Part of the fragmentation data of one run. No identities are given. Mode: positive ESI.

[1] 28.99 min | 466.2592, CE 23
159.937 (56), 202.089 (100), 223.089 (57), 251.781 (65), 323.927 (63)

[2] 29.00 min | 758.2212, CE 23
80.948 (7), 82.945 (6), 149.045 (19), 202.066 (8), 221.084 (15), 228.961 (6), 237.951 (6), 239.095 (16), 281.051 (39), 295.104 (9), 299.062 (100), 341.018 (7), 355.069 (42), 359.029 (29), 415.037 (44), 429.088 (61), 503.107 (57), 758.220 (7)

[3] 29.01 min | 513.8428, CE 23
120.079 (70), 217.211 (62), 228.966 (100), 265.085 (64), 298.697 (64)

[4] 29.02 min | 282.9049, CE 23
96.003 (52), 165.038 (64), 202.089 (100), 228.961 (63)

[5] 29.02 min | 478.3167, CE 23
50.967 (51), 56.056 (55), 116.121 (63), 191.976 (60), 202.089 (100), 228.969 (65), 275.218 (58), 430.697 (59)

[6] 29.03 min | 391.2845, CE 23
58.917 (50), 78.941 (45), 104.884 (49), 136.960 (49), 137.045 (48), 228.960 (100), 228.974 (89), 238.203 (45), 261.086 (44), 271.048 (43), 290.138 (52), 324.068 (44), 350.206 (44)

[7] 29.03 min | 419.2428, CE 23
58.658 (53), 66.125 (45), 74.857 (50), 77.298 (46), 82.329 (48), 85.665 (50), 129.310 (56), 202.089 (100), 210.311 (46), 211.256 (51), 294.876 (50)

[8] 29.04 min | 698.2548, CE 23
127.078 (53), 228.967 (100), 239.095 (46), 274.868 (51), 295.103 (66), 310.921 (46), 325.866 (61), 369.123 (61), 424.835 (49), 482.356 (41)

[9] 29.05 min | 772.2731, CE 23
129.027 (57), 139.867 (49), 162.041 (50), 202.089 (91), 228.967 (100), 739.307 (54)

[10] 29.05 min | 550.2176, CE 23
71.062 (46), 78.033 (53), 108.019 (55), 202.089 (100), 228.959 (56), 232.735 (47)

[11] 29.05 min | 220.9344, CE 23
90.977 (100), 92.918 (15), 199.236 (15), 202.089 (31)

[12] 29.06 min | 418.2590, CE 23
53.002 (86), 71.841 (80), 75.189 (100), 94.178 (83), 111.327 (93), 113.102 (94), 129.590 (93), 155.618 (90), 178.061 (93), 200.409 (99), 228.660 (98)

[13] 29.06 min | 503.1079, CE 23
63.929 (28), 87.026 (32), 97.869 (30), 112.087 (28), 167.056 (31), 228.972 (30), 281.052 (67), 290.963 (29), 299.063 (100), 415.038 (55), 458.442 (30), 472.555 (28)

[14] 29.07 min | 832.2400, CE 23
103.024 (9), 140.077 (11), 202.089 (14), 221.085 (17), 239.095 (11), 249.076 (9), 281.052 (14), 299.062 (24), 325.260 (10), 355.070 (100), 415.035 (8), 429.088 (18), 503.108 (19), 548.503 (11), 580.409 (9), 744.683 (11), 759.543 (8), 824.577 (9)

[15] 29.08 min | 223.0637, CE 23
77.955 (19), 136.111 (18), 223.063 (100)

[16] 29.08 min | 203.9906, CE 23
98.959 (13), 186.965 (16), 202.089 (26), 203.991 (100)

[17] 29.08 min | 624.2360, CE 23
77.916 (62), 88.978 (82), 226.282 (69), 228.971 (100), 249.313 (71)

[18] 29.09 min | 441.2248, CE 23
53.914 (3), 353.033 (4), 439.098 (4), 441.224 (100)

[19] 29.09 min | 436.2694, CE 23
50.185 (61), 51.904 (49), 56.246 (51), 57.203 (50), 68.810 (48), 71.343 (50), 96.077 (57), 123.568 (53), 140.647 (46), 149.670 (49), 168.693 (48), 228.971 (100), 246.463 (52)

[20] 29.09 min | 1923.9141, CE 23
154.774 (80), 228.971 (100), 293.808 (86), 320.033 (78), 387.546 (77), 410.193 (79), 565.622 (74), 841.522 (98)

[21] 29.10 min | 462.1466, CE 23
54.206 (46), 54.494 (64), 60.338 (54), 60.543 (58), 74.167 (45), 88.635 (47), 105.380 (49), 108.292 (49), 121.392 (45), 123.762 (50), 163.572 (44), 202.089 (91), 228.968 (100), 240.386 (58)

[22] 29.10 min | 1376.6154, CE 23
202.089 (100), 246.850 (51), 247.931 (57), 261.964 (61), 285.967 (57), 309.272 (62), 497.849 (59), 1242.036 (65), 1294.400 (66)

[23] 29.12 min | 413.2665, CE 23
75.901 (13), 177.892 (12), 203.085 (72), 218.234 (13), 228.964 (25), 255.185 (12), 255.204 (13), 301.143 (15), 334.311 (14), 346.398 (12), 413.265 (100)

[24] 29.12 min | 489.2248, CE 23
60.915 (83), 74.069 (85), 74.922 (76), 152.192 (100), 275.275 (92), 281.828 (86)

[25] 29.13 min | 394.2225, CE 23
57.946 (68), 64.935 (64), 228.964 (100), 305.240 (67)

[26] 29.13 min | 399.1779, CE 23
67.981 (2), 82.111 (2), 128.935 (3), 153.826 (2), 180.989 (3), 202.066 (4), 228.968 (3), 249.879 (2), 399.178 (100)

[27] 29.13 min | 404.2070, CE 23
78.923 (42), 80.994 (53), 103.898 (45), 106.846 (42), 190.052 (42), 193.781 (43), 201.084 (43), 228.967 (100), 322.241 (54)

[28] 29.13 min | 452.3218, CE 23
54.814 (39), 55.184 (43), 68.530 (52), 71.538 (45), 125.550 (43), 168.505 (43), 202.066 (100), 228.968 (47), 329.455 (47)

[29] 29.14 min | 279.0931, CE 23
50.826 (7), 67.831 (8), 68.735 (7), 79.450 (8), 100.849 (6), 120.260 (7), 127.207 (7), 137.727 (7), 189.585 (6), 194.380 (7), 197.719 (6), 223.738 (8), 228.968 (10), 279.093 (100)

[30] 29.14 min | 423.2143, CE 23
188.834 (6), 228.234 (6), 328.013 (7), 338.153 (7), 414.689 (6), 423.214 (100)

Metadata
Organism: Homo sapiens
Mass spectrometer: Thermo Orbitrap Exploris 240
Run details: treatment: mock infection; time: 24 hours post infection; strain: HFF-hTERT fibroblasts; material: cultured fibroblast cells; chromatography: Reversed phase; Phenomenex Kinetex C18 (100 x 2.1mm,2.6um); infection status: Uninfected
Project: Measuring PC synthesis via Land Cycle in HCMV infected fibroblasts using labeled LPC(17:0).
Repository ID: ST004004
